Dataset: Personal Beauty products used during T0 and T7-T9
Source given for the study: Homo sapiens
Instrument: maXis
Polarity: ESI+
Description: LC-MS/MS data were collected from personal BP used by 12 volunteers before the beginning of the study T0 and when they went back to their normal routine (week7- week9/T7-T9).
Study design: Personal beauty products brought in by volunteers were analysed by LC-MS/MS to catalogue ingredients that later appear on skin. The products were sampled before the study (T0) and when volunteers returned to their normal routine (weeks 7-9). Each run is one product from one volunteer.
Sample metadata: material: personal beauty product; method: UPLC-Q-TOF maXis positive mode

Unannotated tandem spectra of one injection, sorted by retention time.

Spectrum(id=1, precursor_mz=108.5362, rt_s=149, moz=[87.0009, 97.5144, 98.5101, 98.5329], intensity=[44, 48, 100, 46])

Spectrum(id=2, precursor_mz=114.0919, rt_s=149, moz=[95.0109, 114.0918], intensity=[29, 100])

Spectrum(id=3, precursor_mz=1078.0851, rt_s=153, moz=[155.0651, 156.9896, 157.0843, 157.1167, 372.9131, 400.9227, 435.8238, 521.7755, 579.6991, 583.9572, 614.7279, 747.9763, 826.7103, 832.7344, 850.1321, 961.9297, 971.4731, 998.8336, 1023.6779, 1040.6284, 1056.9165], intensity=[19, 9, 100, 24, 19, 24, 13, 14, 19, 16, 9, 13, 19, 7, 12, 11, 20, 7, 14, 12, 17])

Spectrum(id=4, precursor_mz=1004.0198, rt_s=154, moz=[157.0793, 215.0869, 301.1265, 317.2079, 374.2542, 470.8216, 509.3489, 550.7201, 569.8714, 571.8093, 607.2538, 608.7980, 659.9754, 683.7292, 697.0384, 719.7206, 733.0778, 750.9587, 784.0568, 819.1653, 822.3947, 883.1910, 887.9178, 938.0702, 942.9414, 944.0040, 944.9981, 945.0389], intensity=[21, 40, 55, 29, 27, 17, 30, 42, 24, 22, 42, 14, 27, 26, 38, 29, 32, 29, 24, 17, 17, 28, 24, 20, 30, 100, 26, 16])

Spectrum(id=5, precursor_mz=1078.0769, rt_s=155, moz=[155.8484, 157.0836, 158.0876, 298.2633, 469.1323, 500.1708, 516.6298, 528.8380, 543.4850, 580.1541, 626.9777, 649.3145, 818.6991, 827.3737, 835.8296, 913.3266, 921.9985, 934.3478, 940.4648, 970.9468, 987.3880, 1029.0153], intensity=[11, 100, 37, 19, 14, 11, 14, 17, 20, 20, 10, 8, 12, 9, 23, 4, 9, 9, 19, 9, 6, 11])

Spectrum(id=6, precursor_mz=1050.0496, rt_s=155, moz=[83.0191, 114.1005, 129.0525, 268.1345, 269.1381, 404.9732, 418.8359, 420.8930, 452.1768, 507.5381, 513.8951, 522.0345, 553.2144, 564.7531, 678.0492, 712.7299, 733.2664, 741.1686, 764.4037, 776.8760, 821.9844, 874.6278, 884.3792, 942.2825, 944.9860, 966.2693, 1005.9462, 1039.5836], intensity=[28, 43, 100, 31, 41, 35, 25, 25, 18, 12, 23, 4, 25, 24, 18, 26, 20, 36, 28, 39, 31, 21, 21, 21, 29, 12, 23, 30])

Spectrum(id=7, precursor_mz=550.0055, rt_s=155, moz=[229.9177, 243.9402, 247.2332, 329.2487, 341.2381, 359.0175, 395.4880, 402.2534, 462.8796, 463.3203, 484.9934, 519.5076, 527.0063, 528.9843], intensity=[77, 77, 43, 68, 52, 37, 68, 65, 31, 92, 100, 75, 80, 63])

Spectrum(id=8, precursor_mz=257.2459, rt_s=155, moz=[85.0969, 89.0592, 103.0733, 109.1009, 123.1126, 160.1288, 167.1086, 169.0028, 174.0511, 183.1714, 186.9820, 195.1123, 199.1034, 213.1844, 215.0316, 225.1856, 239.1459], intensity=[75, 94, 97, 61, 64, 61, 100, 92, 81, 58, 70, 66, 45, 56, 89, 70, 70])

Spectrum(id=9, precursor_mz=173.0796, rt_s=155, moz=[101.0609, 125.9656, 141.0016, 150.0115, 156.9722, 157.1217, 173.0771], intensity=[37, 24, 32, 13, 22, 20, 100])

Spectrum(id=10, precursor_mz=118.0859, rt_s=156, moz=[99.0763, 118.0847], intensity=[14, 100])

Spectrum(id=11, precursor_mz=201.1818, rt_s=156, moz=[80.9509, 101.9462, 105.0180, 113.0629, 129.8371, 130.9426, 153.9557, 158.9612, 160.9828, 177.9810, 181.9520, 183.0961, 184.1656, 199.0614, 201.1790], intensity=[61, 34, 64, 60, 17, 78, 78, 59, 47, 54, 100, 16, 40, 47, 74])

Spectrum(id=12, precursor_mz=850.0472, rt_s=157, moz=[232.9148, 236.9644, 299.9343, 312.9490, 359.9411, 386.9517, 392.8438, 431.9385, 468.9301, 476.9194, 506.8981, 507.1935, 521.0768, 531.3006, 543.9488, 563.9598, 572.3518, 635.8247, 655.9729, 657.9500, 664.7341, 675.9805, 778.9777, 808.0024, 808.7471, 808.9924, 847.9548, 850.0474], intensity=[33, 36, 23, 36, 25, 30, 36, 28, 39, 27, 24, 37, 25, 23, 38, 32, 30, 30, 30, 20, 25, 28, 25, 100, 30, 68, 27, 76])

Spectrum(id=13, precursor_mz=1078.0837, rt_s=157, moz=[157.0835, 158.0901, 159.0539, 307.9750, 318.8993, 528.7925, 547.3108, 601.7311, 676.6577, 694.3019, 720.8255, 743.8992, 761.9931, 791.3217, 874.7869, 983.9807, 1032.9159, 1062.5410], intensity=[100, 9, 12, 13, 7, 5, 14, 10, 7, 8, 9, 7, 3, 6, 8, 7, 6, 6])

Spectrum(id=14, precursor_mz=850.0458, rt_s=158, moz=[235.9678, 238.9762, 245.9378, 246.9208, 266.9315, 319.9419, 322.9343, 330.0718, 431.9400, 441.4783, 471.9700, 523.9533, 550.9445, 554.7259, 563.9599, 570.6694, 616.8546, 655.9612, 673.2284, 676.0012, 759.6133, 787.5682, 789.1423, 808.0049, 809.0104, 840.3190, 847.9373, 850.0479], intensity=[34, 32, 28, 32, 36, 44, 31, 32, 32, 29, 26, 29, 34, 41, 39, 48, 26, 36, 34, 51, 27, 30, 26, 100, 52, 31, 26, 46])

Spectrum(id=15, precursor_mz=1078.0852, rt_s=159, moz=[157.0831, 158.0845, 321.1934, 432.2584, 432.2914, 466.6859, 485.0421, 503.7791, 509.9734, 535.7826, 536.0634, 567.9944, 578.9773, 631.7612, 647.9077, 706.4870, 709.2003, 719.2042, 769.8115, 793.7175, 842.2280, 861.7187, 888.6891, 921.7821, 930.5061, 953.2507, 964.2877, 1059.4463], intensity=[100, 43, 9, 14, 6, 13, 10, 17, 7, 17, 9, 10, 7, 8, 9, 3, 8, 10, 9, 8, 10, 6, 6, 6, 8, 10, 12, 6])

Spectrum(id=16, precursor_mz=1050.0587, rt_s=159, moz=[114.0969, 125.0370, 129.0527, 130.0593, 131.0451, 131.1248, 220.0161, 345.9589, 370.8664, 559.1127, 566.2664, 570.6174, 602.4437, 647.0729, 649.8877, 677.9670, 697.8793, 762.8114, 771.9807, 821.0679, 860.6569, 894.9465, 904.9656, 943.9750, 944.0540, 1005.9849, 1006.9562], intensity=[40, 37, 100, 22, 11, 11, 25, 31, 8, 20, 28, 4, 15, 14, 16, 11, 20, 21, 23, 17, 14, 22, 20, 33, 13, 19, 26])

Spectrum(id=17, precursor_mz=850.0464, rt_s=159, moz=[228.9123, 238.9609, 245.9379, 350.2428, 360.9340, 380.8367, 431.9526, 532.7912, 543.9630, 554.8292, 564.9095, 580.2120, 581.1797, 594.4534, 599.1253, 650.6329, 655.9631, 656.9919, 675.9645, 694.0089, 697.0026, 723.0587, 727.9260, 752.0114, 765.9662, 808.0033, 809.0129, 820.9482], intensity=[23, 33, 34, 30, 19, 32, 35, 27, 48, 20, 22, 21, 20, 30, 20, 30, 24, 23, 28, 29, 34, 32, 24, 25, 20, 100, 35, 35])

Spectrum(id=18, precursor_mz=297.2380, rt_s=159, moz=[85.1025, 121.1027, 133.0806, 173.0169, 198.1902, 227.0782, 237.2339, 239.0900, 239.2345, 257.2529, 269.8465, 274.9221, 297.2356], intensity=[24, 35, 29, 16, 25, 23, 12, 25, 19, 33, 7, 31, 100])

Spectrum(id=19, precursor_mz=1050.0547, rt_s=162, moz=[114.1000, 129.0538, 130.0661, 132.1146, 329.2310, 350.9576, 453.1502, 471.1501, 530.7421, 584.0685, 625.1032, 631.9911, 714.7489, 744.5560, 747.9774, 780.3160, 780.9048, 781.2715, 876.3699, 880.8011, 902.9575, 914.9445, 922.0298, 944.0724, 1008.1364, 1020.0761, 1027.0405, 1044.6097], intensity=[35, 100, 28, 28, 26, 40, 28, 18, 18, 26, 29, 18, 22, 20, 21, 19, 21, 18, 18, 22, 18, 14, 32, 21, 19, 18, 20, 21])

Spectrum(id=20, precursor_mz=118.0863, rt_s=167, moz=[100.0761, 118.0873], intensity=[35, 100])

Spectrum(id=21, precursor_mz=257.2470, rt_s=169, moz=[102.8716, 115.0736, 116.9966, 160.1413, 165.0897, 199.0940, 205.1203, 215.0549, 215.2007, 218.0535, 218.1122, 220.2106, 222.9063, 239.1526, 240.0436], intensity=[20, 54, 31, 60, 46, 45, 48, 38, 100, 35, 12, 43, 33, 73, 42])

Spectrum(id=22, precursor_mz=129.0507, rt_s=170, moz=[99.0308, 102.0868, 102.9080, 110.0207, 129.0523], intensity=[26, 91, 100, 80, 77])

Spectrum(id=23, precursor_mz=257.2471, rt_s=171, moz=[95.0826, 103.1420, 115.0694, 137.0940, 159.1192, 161.1014, 163.0781, 175.1098, 181.1645, 231.2099, 241.1632, 257.2489], intensity=[62, 16, 50, 20, 50, 19, 52, 46, 35, 31, 37, 100])

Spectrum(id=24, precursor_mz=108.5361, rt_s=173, moz=[97.3857, 97.5172, 98.5101, 99.6688, 100.7055], intensity=[43, 50, 100, 16, 27])

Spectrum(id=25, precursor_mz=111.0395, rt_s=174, moz=[77.9949, 79.0148, 87.0031, 88.0288, 96.0134, 97.0114, 97.0281, 99.0090, 99.1198, 100.0383], intensity=[87, 62, 78, 90, 100, 67, 83, 72, 23, 73])

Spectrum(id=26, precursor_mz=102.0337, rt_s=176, moz=[79.0188, 88.0241, 90.5254, 99.5301], intensity=[63, 60, 99, 100])

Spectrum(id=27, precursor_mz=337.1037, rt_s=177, moz=[165.1587, 227.0960, 229.0354, 253.2460, 269.7158, 271.1673, 277.0919, 282.2749, 295.1848, 295.2599, 296.1351, 319.2899, 321.2894, 331.2032, 337.1042], intensity=[54, 58, 30, 49, 21, 41, 46, 51, 41, 26, 32, 42, 37, 53, 100])

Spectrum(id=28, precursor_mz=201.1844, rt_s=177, moz=[154.0544, 157.9951, 159.9829, 177.9746, 177.9969, 178.9956, 189.1385], intensity=[100, 62, 65, 69, 80, 45, 65])

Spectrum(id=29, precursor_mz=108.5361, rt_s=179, moz=[86.9685, 87.0038, 87.1949, 87.3472, 89.5063, 98.5113], intensity=[25, 6, 13, 17, 27, 100])

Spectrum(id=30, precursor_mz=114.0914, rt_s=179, moz=[85.1043, 91.5434, 114.0902], intensity=[36, 27, 100])

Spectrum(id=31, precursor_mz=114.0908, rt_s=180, moz=[80.9724, 82.5355, 114.0912], intensity=[26, 36, 100])

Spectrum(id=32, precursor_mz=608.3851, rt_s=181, moz=[133.0850, 177.1308, 235.1563, 236.1298, 265.1644, 285.1111, 293.0031, 295.1918, 329.1552, 335.3806, 337.1998, 373.2361, 397.2377, 397.2773, 452.0166, 479.1363, 496.8954, 503.1277, 505.0067, 505.1721, 521.8397, 556.6146, 590.4130, 591.3405, 591.3568, 591.3702, 592.3547, 608.3778], intensity=[47, 31, 39, 39, 30, 33, 23, 14, 16, 28, 26, 18, 19, 14, 12, 19, 27, 32, 53, 25, 29, 15, 20, 44, 25, 47, 31, 100])

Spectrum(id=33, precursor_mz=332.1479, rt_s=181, moz=[149.0589, 150.0641, 151.1053, 202.8943, 220.2698, 222.2777, 251.0616, 258.9886, 286.1796, 289.1332, 304.9856, 313.2692, 317.9062], intensity=[100, 30, 31, 16, 10, 3, 16, 17, 23, 12, 31, 25, 11])

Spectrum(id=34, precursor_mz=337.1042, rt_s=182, moz=[151.0955, 172.1159, 183.1769, 243.1152, 273.0662, 282.1348, 306.3446, 313.1566, 318.7681, 319.2936, 331.1708, 331.2033, 335.2569, 337.1055], intensity=[23, 19, 17, 20, 16, 17, 21, 15, 8, 25, 21, 15, 15, 100])

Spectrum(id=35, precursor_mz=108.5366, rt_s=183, moz=[87.4234, 98.0095, 98.5122, 99.0150], intensity=[5, 20, 100, 22])

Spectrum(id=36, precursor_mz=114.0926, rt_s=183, moz=[108.9578, 114.0926], intensity=[19, 100])

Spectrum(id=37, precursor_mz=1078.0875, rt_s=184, moz=[129.0479, 154.0965, 157.0490, 157.0840, 157.1593, 158.0916, 159.0892, 167.0087, 168.0379, 169.1815, 330.8274, 541.8881, 603.1321, 633.3615, 643.2559, 880.8015, 886.3976, 886.7054, 921.9999, 928.5913, 943.9934, 944.0361, 946.8174, 959.5775, 979.3165, 980.4366, 983.8071, 1032.3356], intensity=[7, 13, 14, 100, 4, 9, 16, 10, 18, 8, 9, 15, 8, 15, 7, 10, 7, 6, 8, 14, 8, 14, 13, 9, 11, 4, 12, 5])

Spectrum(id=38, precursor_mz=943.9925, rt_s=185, moz=[223.1321, 254.9509, 302.2144, 393.0488, 459.0769, 465.0038, 471.0032, 506.7818, 573.0988, 585.8328, 617.0620, 643.1091, 693.9563, 702.8666, 708.5966, 738.8545, 746.3739, 769.4251, 789.1033, 792.5974, 842.2219, 881.1429, 926.8224, 943.9935], intensity=[6, 6, 10, 7, 8, 4, 8, 9, 6, 10, 6, 6, 7, 3, 4, 5, 6, 5, 7, 4, 5, 10, 10, 100])

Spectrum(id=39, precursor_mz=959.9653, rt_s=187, moz=[234.9977, 299.9791, 388.8468, 444.8179, 446.9125, 468.8742, 506.7862, 588.7040, 606.9506, 677.9305, 677.9739, 688.7552, 705.8738, 713.9727, 732.8793, 756.9036, 777.7798, 800.6828, 801.2848, 807.9502, 832.9932, 844.0748, 868.9288, 915.9424, 935.6552, 941.4654, 957.9869, 959.9578], intensity=[29, 26, 28, 31, 26, 33, 28, 40, 24, 16, 27, 17, 23, 28, 29, 18, 21, 21, 25, 44, 22, 36, 18, 28, 22, 27, 25, 100])

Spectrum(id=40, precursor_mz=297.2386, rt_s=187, moz=[101.9522, 113.0587, 123.0796, 139.0913, 173.1528, 239.2378, 257.2515, 269.0469, 275.2682, 276.2487, 276.8934], intensity=[49, 46, 40, 18, 39, 35, 100, 46, 33, 29, 42])

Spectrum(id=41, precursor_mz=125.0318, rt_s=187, moz=[83.0210], intensity=[100])

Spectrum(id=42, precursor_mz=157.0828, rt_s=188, moz=[120.9802, 126.0416, 134.9933, 157.0822], intensity=[29, 47, 45, 100])

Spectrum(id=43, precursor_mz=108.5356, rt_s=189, moz=[97.5173, 98.5125, 98.6533], intensity=[30, 100, 8])

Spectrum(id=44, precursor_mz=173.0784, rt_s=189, moz=[97.0623, 108.9516, 109.0990, 140.0332, 155.0159, 155.1248, 173.0777], intensity=[33, 5, 50, 34, 52, 42, 100])

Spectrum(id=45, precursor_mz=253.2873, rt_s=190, moz=[85.0970, 123.1150, 125.0282, 153.1257, 192.9581, 193.1183, 195.0986, 209.0110, 225.1054, 229.9904, 230.9682], intensity=[30, 36, 57, 37, 67, 43, 100, 26, 13, 39, 44])

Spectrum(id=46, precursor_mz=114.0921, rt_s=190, moz=[114.0930], intensity=[100])

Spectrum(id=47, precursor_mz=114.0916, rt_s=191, moz=[114.0920], intensity=[100])

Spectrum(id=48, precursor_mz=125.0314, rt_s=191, moz=[89.0594, 103.1361, 106.9397, 106.9995], intensity=[100, 28, 34, 34])

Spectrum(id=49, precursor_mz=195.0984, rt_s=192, moz=[113.9611, 156.9700, 161.0737, 161.0965, 163.0372, 177.0938, 195.0966], intensity=[48, 39, 42, 57, 50, 38, 100])

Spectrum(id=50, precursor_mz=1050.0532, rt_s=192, moz=[125.0326, 128.0808, 129.0518, 129.9731, 130.0570, 132.1117, 245.1559, 316.1753, 325.3467, 336.9297, 527.8559, 563.8657, 615.8726, 622.1392, 624.0795, 717.2328, 732.1316, 758.9398, 796.2396, 841.7606, 854.4916, 863.1313, 922.0173, 924.0467, 944.9824, 957.3919, 1004.0562, 1015.9465], intensity=[15, 22, 100, 7, 18, 18, 18, 9, 26, 15, 6, 20, 14, 9, 10, 16, 17, 12, 9, 23, 17, 17, 15, 18, 13, 13, 21, 11])

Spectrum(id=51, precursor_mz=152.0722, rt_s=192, moz=[106.9891, 110.1083, 116.0482, 117.0505, 117.0892, 128.0538, 134.0610, 134.9840, 135.0255], intensity=[51, 57, 65, 46, 34, 31, 100, 45, 21])
